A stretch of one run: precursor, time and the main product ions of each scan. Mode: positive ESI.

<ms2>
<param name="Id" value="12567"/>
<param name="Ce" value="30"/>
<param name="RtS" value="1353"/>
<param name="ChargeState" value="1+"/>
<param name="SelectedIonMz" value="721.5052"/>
<moz>59.061</moz>
<h>100</h>
</ms2>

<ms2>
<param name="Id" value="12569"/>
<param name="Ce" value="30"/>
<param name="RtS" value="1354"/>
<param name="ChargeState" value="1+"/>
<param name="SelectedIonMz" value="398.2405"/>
<moz>398.241 85.029</moz>
<h>100 1</h>
</ms2>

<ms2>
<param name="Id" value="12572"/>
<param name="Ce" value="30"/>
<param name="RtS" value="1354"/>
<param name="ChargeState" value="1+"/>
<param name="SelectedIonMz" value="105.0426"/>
<moz>94.713 62.647 60.602 54.424 53.287 51.732</moz>
<h>100 100 86 97 92 99</h>
</ms2>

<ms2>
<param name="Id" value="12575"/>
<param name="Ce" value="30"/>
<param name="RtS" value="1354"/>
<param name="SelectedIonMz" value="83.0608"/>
<moz>83.061 56.050</moz>
<h>100 3</h>
</ms2>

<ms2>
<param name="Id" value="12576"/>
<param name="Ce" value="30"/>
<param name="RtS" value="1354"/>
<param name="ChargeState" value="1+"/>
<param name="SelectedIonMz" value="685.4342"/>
<moz>685.435 670.414</moz>
<h>100 1</h>
</ms2>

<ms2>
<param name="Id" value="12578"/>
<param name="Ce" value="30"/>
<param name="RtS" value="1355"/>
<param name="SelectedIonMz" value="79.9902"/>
<moz>70.042 53.039</moz>
<h>32 100</h>
</ms2>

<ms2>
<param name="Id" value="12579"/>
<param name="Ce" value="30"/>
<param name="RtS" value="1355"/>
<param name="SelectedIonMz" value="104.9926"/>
<moz>85.026 61.085</moz>
<h>100 100</h>
</ms2>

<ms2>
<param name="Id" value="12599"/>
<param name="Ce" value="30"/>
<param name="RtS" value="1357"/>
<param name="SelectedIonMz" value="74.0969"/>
<moz>74.097 70.066 59.074 58.066 57.045 57.034 56.050</moz>
<h>100 1 1 1 14 4 8</h>
</ms2>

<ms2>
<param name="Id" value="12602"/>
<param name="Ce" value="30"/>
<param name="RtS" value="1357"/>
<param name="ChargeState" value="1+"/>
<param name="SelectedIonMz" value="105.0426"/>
<moz>86.398 79.578 76.258 70.048 62.084 61.172 58.836 56.714 56.646 54.864</moz>
<h>84 89 82 80 100 87 81 70 84 72</h>
</ms2>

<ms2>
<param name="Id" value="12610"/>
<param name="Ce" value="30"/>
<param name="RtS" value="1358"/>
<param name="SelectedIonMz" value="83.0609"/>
<moz>83.061 56.050 55.055</moz>
<h>100 4 1</h>
</ms2>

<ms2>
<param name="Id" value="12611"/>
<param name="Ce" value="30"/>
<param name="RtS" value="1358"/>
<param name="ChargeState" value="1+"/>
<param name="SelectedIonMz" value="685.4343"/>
<moz>685.435</moz>
<h>100</h>
</ms2>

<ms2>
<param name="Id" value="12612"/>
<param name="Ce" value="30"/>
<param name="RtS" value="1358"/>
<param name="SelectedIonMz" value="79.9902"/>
<moz>53.039</moz>
<h>100</h>
</ms2>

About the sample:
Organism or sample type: Mus musculus
Mass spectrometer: Thermo Q Exactive HF-X Orbitrap
Material: Liver
Genotype: hepatic Pptc7 knockout
Treatment: fasting 18 h
Extract: acetonitrile/methanol/water 4/4/2
Method: HILIC positive mode
Sample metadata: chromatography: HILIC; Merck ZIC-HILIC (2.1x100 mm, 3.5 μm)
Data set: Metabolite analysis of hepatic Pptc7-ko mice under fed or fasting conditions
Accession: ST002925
